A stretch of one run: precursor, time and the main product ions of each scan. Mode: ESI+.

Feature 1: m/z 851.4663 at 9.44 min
Peak m/z: 171.127 226.947 248.097 293.248 389.095 401.203 405.284 431.293 439.320 450.221 464.908 466.213 470.240 472.226 475.200 517.352 583.874 648.834 719.859 834.284 848.494 849.531
Int.: 0.35 0.35 0.29 0.27 0.36 0.46 0.28 0.26 0.51 0.36 0.32 0.35 0.78 0.37 1.00 0.26 0.37 0.26 0.32 0.26 0.28 0.30

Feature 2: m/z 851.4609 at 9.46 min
Peak m/z: 123.044 226.949 250.012 259.039 319.210 344.208 386.164 390.292 399.204 405.280 439.316 460.339 471.239 472.218 472.267 475.198 476.203 477.195 515.891 578.852 626.403 784.482
Int.: 0.12 0.12 0.13 0.14 0.13 0.13 0.13 0.18 0.18 0.14 0.15 0.15 0.16 0.15 0.14 1.00 0.34 0.21 0.13 0.13 0.15 0.14

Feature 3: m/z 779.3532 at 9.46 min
Peak m/z: 131.090 234.769 245.132 344.207 344.258 363.226 366.239 368.220 376.231 377.228 399.205 400.212 401.205 402.204 403.234 434.197 653.339 654.338 775.450 776.458 777.451 777.543
Int.: 0.11 0.12 0.12 0.17 0.15 0.14 0.17 0.17 0.25 0.13 1.00 0.39 0.50 0.16 0.15 0.13 0.22 0.16 0.14 0.17 0.17 0.14

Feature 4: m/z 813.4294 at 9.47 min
Peak m/z: 176.113 226.956 311.133 315.122 344.249 349.250 363.221 368.223 399.203 400.214 401.191 404.279 404.310 438.268 439.324 441.293 443.337 470.237 471.241 472.237 810.520 811.487
Int.: 0.26 0.23 0.21 0.25 0.21 0.21 0.28 0.27 1.00 0.60 0.31 0.22 0.22 0.21 0.25 0.28 0.22 0.26 0.30 0.26 0.23 0.21

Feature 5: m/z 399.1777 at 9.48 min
Peak m/z: 121.105 137.130 147.051 158.111 209.131 226.957 231.088 243.949 244.105 248.021 296.293 298.252 309.173 315.168 331.225 363.232 371.358 380.352 382.330 390.936 397.255 397.327
Int.: 0.63 0.55 0.50 0.56 0.50 0.59 0.50 0.50 0.57 0.54 0.51 0.50 0.53 0.55 0.60 0.63 0.56 0.58 0.54 0.53 0.54 1.00

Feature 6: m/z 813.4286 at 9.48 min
Peak m/z: 147.087 158.970 176.110 187.039 226.955 250.175 253.139 264.135 281.958 364.191 399.205 404.274 404.953 436.255 437.366 438.202 441.298 470.233 472.893 665.509 731.444 811.535
Int.: 0.34 0.36 0.34 0.38 0.40 0.39 0.31 0.32 0.37 0.35 0.70 1.00 0.35 0.37 0.44 0.31 0.43 0.64 0.44 0.34 0.42 0.32

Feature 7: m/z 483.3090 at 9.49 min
Peak m/z: 95.085 107.971 139.961 160.123 190.065 295.246 303.272 313.280 323.149 337.190 351.152 403.289 405.253 439.315 440.320 441.310 444.321 445.307 480.554 481.257 481.370 481.548
Int.: 0.34 0.47 0.44 0.30 0.32 0.34 0.31 0.69 0.32 0.28 0.31 0.27 0.31 0.63 0.28 0.29 0.29 0.32 0.87 1.00 0.33 0.42

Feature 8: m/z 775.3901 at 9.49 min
Peak m/z: 119.047 165.086 204.127 226.959 227.953 363.230 366.238 368.195 393.237 397.239 398.215 399.205 400.204 401.204 402.204 432.198 433.198 459.323 573.988 632.411 771.471 772.479
Int.: 0.14 0.12 0.12 0.19 0.12 0.15 0.19 0.23 0.12 0.11 0.19 1.00 0.33 0.63 0.13 0.47 0.21 0.20 0.11 0.11 0.13 0.44

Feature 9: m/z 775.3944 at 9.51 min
Peak m/z: 174.101 226.948 246.087 265.959 284.023 320.865 366.236 367.241 368.199 399.203 400.216 432.200 433.199 459.323 463.132 540.266 653.346 727.967 771.483 772.482 773.500 773.519
Int.: 0.19 0.36 0.20 0.29 0.20 0.20 1.00 0.23 0.30 0.32 0.25 0.79 0.40 0.36 0.21 0.21 0.24 0.22 0.33 0.47 0.29 0.26

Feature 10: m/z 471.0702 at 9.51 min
Peak m/z: 111.088 116.055 163.078 172.116 172.147 181.178 197.231 215.135 224.214 229.081 239.157 265.966 287.072 288.033 327.676 338.133 343.171 397.145 452.325 468.537 469.285 469.384
Int.: 0.18 0.28 0.16 1.00 0.21 0.18 0.16 0.21 0.17 0.16 0.19 0.20 0.17 0.16 0.19 0.16 0.19 0.17 0.17 0.23 0.59 0.30

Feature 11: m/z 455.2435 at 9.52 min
Peak m/z: 97.066 123.117 158.021 172.089 172.138 192.145 313.256 315.174 328.101 348.975 352.111 384.169 385.179 386.226 397.260 397.331 400.291 413.269 423.089 452.317 452.516 453.205
Int.: 0.95 0.98 0.79 0.77 0.86 0.71 0.75 0.79 0.79 0.70 0.71 0.91 0.70 0.80 0.89 0.73 1.00 0.77 0.70 0.77 0.73 0.75

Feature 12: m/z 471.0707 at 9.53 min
Peak m/z: 75.957 76.961 109.103 116.053 118.048 128.145 129.143 172.115 173.117 184.885 265.965 283.186 286.034 328.224 383.324 390.288 411.080 421.753 431.165 468.541 469.292 469.388
Int.: 0.12 0.12 0.13 0.86 0.14 0.23 0.12 1.00 0.22 0.11 0.19 0.12 0.50 0.14 0.13 0.18 0.14 0.13 0.12 0.25 0.63 0.18

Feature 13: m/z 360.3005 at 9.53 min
Peak m/z: 105.071 137.044 149.020 158.967 176.034 185.156 216.089 220.105 226.949 252.144 320.278 321.269 341.311 342.104 347.706 357.257 358.136 358.221 358.276
Int.: 1.00 0.47 0.51 0.42 0.46 0.48 0.57 0.38 0.42 0.53 0.46 0.40 0.85 0.45 0.55 0.38 0.38 0.45 0.42

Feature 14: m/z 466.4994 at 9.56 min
Peak m/z: 135.116 141.021 172.109 179.061 226.952 239.234 249.117 323.093 363.981 376.229 388.220 389.212 401.280 411.281 421.364 423.328 453.224 463.335 463.788 464.166 464.210 464.311
Int.: 0.39 0.39 0.28 0.32 0.40 0.46 0.30 0.41 0.33 0.38 0.30 0.28 0.36 0.35 0.29 0.36 0.30 0.56 1.00 0.32 0.30 0.29

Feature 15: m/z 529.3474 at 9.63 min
Peak m/z: 174.940 259.946 320.281 322.875 332.146 334.180 388.228 416.892 420.229 432.272 435.223 444.347 445.254 465.268 474.393 496.329 516.330 526.246 526.293 527.286 527.357 527.780
Int.: 0.69 0.87 0.70 0.79 0.75 0.85 0.79 0.74 0.74 0.69 0.84 0.75 0.82 0.77 0.80 0.79 0.72 0.75 0.72 0.97 1.00 0.75

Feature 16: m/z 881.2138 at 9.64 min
Peak m/z: 116.052 172.118 173.121 191.063 226.952 288.030 314.035 362.922 416.222 447.282 455.303 471.104 472.107 473.102 474.102 475.100 476.100 514.780 529.378 608.881 636.412 743.477
Int.: 0.08 0.13 0.05 0.05 0.08 0.05 0.06 0.07 0.05 0.05 0.06 1.00 0.31 0.76 0.15 0.08 0.06 0.06 0.06 0.05 0.05 0.05

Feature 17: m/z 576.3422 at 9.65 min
Peak m/z: 105.086 133.086 147.081 158.968 165.091 176.978 177.110 213.136 226.955 228.131 319.143 331.150 362.196 377.237 461.017 532.394 565.897 568.850 573.332 573.437 573.904 574.408
Int.: 0.32 0.50 0.32 0.32 0.32 0.32 0.38 0.50 0.34 0.30 0.30 0.32 0.34 0.33 0.35 0.32 0.74 0.38 0.40 0.84 1.00 0.58

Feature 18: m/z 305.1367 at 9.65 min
Peak m/z: 147.117 195.099 225.053 231.210 235.053 262.845 265.104 265.208 303.109 303.146 303.173
Int.: 0.55 0.74 0.46 0.57 0.54 0.46 0.47 0.71 1.00 0.37 0.58

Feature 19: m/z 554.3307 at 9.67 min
Peak m/z: 149.095 158.966 186.010 219.132 298.188 305.954 307.167 352.228 377.210 468.372 488.163 493.338 513.311 519.310 522.255 530.326 544.378 551.356 551.837 552.349 552.406 552.653
Int.: 0.29 0.29 0.28 0.25 0.39 0.25 0.27 0.29 0.26 0.32 0.25 0.44 0.31 0.26 0.25 0.33 0.29 1.00 0.25 0.43 0.61 0.34

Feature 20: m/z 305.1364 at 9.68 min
Peak m/z: 161.138 170.987 174.134 245.045 245.070 248.872 249.155 287.240 303.099 303.137 303.267
Int.: 0.67 0.80 0.61 0.61 0.93 0.72 1.00 0.66 0.67 0.54 0.61

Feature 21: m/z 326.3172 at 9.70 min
Peak m/z: 123.117 144.135 161.135 186.227 200.027 244.214 256.265 257.288 268.268 269.185 284.303 286.298 324.231
Int.: 0.35 0.28 0.34 0.31 0.29 0.22 1.00 0.22 0.27 0.32 0.23 0.26 0.44

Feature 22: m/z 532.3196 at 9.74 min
Peak m/z: 141.068 177.115 276.153 320.686 336.264 367.283 368.275 377.213 395.231 396.718 506.849 513.013 520.888 521.369 521.864 529.312 529.393 529.434 529.877 530.286 530.374 530.410
Int.: 0.36 0.33 0.39 0.34 0.33 0.38 0.35 0.60 0.60 0.38 0.34 0.36 0.34 0.56 1.00 0.60 0.47 0.40 0.34 0.45 0.38 0.73

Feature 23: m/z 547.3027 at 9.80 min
Peak m/z: 122.077 133.109 147.115 150.134 166.090 187.059 198.126 233.080 291.062 329.241 332.274 363.322 364.213 379.156 384.728 419.285 431.314 445.326 469.356 481.266 544.379 545.360
Int.: 0.52 0.55 0.81 0.57 0.61 0.53 0.54 0.56 0.60 0.78 0.59 0.72 0.54 0.57 0.55 0.53 0.79 0.53 0.62 1.00 0.92 0.59

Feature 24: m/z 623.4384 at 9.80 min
Peak m/z: 151.113 180.115 195.143 233.150 260.216 315.186 391.284 394.269 449.378 451.335 475.341 476.341 492.331 531.396 549.415 550.414 581.331 605.487 620.412 620.941 621.412 621.519
Int.: 0.44 0.38 0.42 0.44 0.40 0.40 0.51 0.41 0.38 0.47 1.00 0.49 0.39 0.55 0.50 0.68 0.39 0.44 0.44 0.40 0.72 0.38

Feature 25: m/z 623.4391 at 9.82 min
Peak m/z: 123.086 132.087 132.106 225.148 269.113 278.190 311.185 315.161 320.303 321.226 336.267 339.203 405.301 448.392 452.352 475.336 476.345 491.320 531.397 549.418 620.420 621.425
Int.: 0.20 0.16 0.17 0.17 0.16 0.17 0.20 0.20 0.17 0.20 0.17 0.17 0.21 0.18 0.17 1.00 0.20 0.18 0.24 0.20 0.27 0.24

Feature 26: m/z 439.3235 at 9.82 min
Peak m/z: 123.119 149.096 155.970 163.111 173.129 189.168 199.158 214.180 223.156 229.163 280.151 282.230 283.205 287.205 301.215 302.221 302.255 314.180 436.343 437.183 437.236 437.332
Int.: 0.20 0.26 0.19 0.38 0.28 0.43 0.21 0.21 0.22 0.21 0.17 0.17 0.17 0.25 0.51 0.21 0.17 0.24 0.26 0.18 1.00 0.27

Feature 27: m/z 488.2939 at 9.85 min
Peak m/z: 141.167 149.102 179.069 188.096 193.032 210.117 233.119 265.114 279.206 301.143 351.287 402.309 419.969 427.377 429.403 444.708 477.842 485.366 485.851 486.361 486.415 486.502
Int.: 0.64 0.61 0.57 0.77 0.57 0.54 0.71 0.63 0.54 0.54 0.58 0.66 0.60 0.67 0.54 0.61 0.64 1.00 0.76 0.59 0.66 0.54

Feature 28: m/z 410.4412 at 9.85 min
Peak m/z: 127.040 156.982 172.114 201.097 204.090 212.204 212.245 220.938 233.195 265.178 283.166 296.908 299.278 317.223 329.310 333.276 341.229 342.244 351.283 371.165 396.440 405.267
Int.: 0.78 0.60 1.00 0.62 0.46 0.68 0.63 0.59 0.58 0.57 0.47 0.55 0.62 0.54 0.55 0.89 0.51 0.50 0.55 0.71 0.54 0.50

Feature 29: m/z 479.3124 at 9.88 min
Peak m/z: 149.056 167.071 194.095 272.952 289.153 298.738 311.094 346.119 377.209 409.338 436.352 439.300 441.304 441.337 444.372 445.699 464.345 476.340 476.379 477.317 477.352 477.368
Int.: 0.45 0.45 0.40 0.40 0.54 0.43 0.45 0.47 0.36 0.43 0.55 0.36 0.38 0.74 0.38 0.35 0.36 0.44 0.40 1.00 0.36 0.92

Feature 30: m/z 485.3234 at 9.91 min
Peak m/z: 121.105 157.125 170.958 175.143 216.876 226.955 248.211 311.200 312.289 351.694 353.271 399.891 432.215 441.338 449.728 474.797 477.343 482.267 482.555 483.306 483.360 483.430
Int.: 0.31 0.30 0.30 0.36 0.29 0.31 0.27 0.30 0.31 0.31 0.33 0.30 0.33 1.00 0.28 0.36 0.47 0.62 0.60 0.51 0.57 0.30

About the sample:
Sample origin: Cyanobacteria
MS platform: maXis
Preparation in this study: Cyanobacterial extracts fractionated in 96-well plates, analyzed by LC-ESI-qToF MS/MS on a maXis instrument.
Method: LC-ESI-qToF MS/MS, maXis
Data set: Cyanobacteria
MassIVE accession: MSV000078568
